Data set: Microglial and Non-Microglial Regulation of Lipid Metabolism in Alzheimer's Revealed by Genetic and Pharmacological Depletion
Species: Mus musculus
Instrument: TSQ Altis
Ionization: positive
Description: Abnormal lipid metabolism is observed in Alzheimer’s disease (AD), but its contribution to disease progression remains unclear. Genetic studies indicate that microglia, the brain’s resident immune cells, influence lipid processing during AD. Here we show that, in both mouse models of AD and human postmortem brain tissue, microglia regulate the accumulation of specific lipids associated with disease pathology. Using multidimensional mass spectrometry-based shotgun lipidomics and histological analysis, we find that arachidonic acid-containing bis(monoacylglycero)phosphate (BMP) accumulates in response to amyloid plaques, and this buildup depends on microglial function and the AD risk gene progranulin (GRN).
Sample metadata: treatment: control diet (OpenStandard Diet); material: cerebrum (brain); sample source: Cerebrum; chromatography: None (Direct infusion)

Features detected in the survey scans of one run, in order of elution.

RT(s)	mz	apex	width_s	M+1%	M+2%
3	556.0	2.3e5	3	-	-
4	776.1	2.5e5	6	-	-
4	729.3	2.0e5	4	-	-
5	587.9	7.9e5	11	-	-
5	673.5	4.1e5	10	-	-
5	710.0	3.0e5	7	-	-
5	684.9	2.0e5	4	-	-
6	513.0	4.0e5	8	-	-
6	692.8	2.1e5	11	-	-
7	770.8	3.1e5	7	-	-
7	639.8	3.1e5	4	-	-
7	719.7	2.0e5	4	-	-
8	646.9	3.5e5	7	-	-
8	549.9	3.5e5	10	-	-
9	529.6	2.1e5	7	-	-
10	579.9	6.5e5	7	-	-
10	773.8	2.4e5	13	-	-
11	620.8	1.2e6	7	-	-
11	645.1	3.1e5	4	-	-
11	747.7	2.8e5	4	-	-
11	705.9	2.5e5	8	-	-
12	606.0	5.6e5	8	-	-
12	758.8	2.4e5	5	-	-
13	685.2	3.1e5	9	-	-
13	549.1	4.7e5	6	-	-
13	509.7	3.4e5	4	-	-
13	539.8	2.6e5	8	-	-
13	504.1	2.0e5	6	-	-
14	745.9	2.1e5	3	-	-
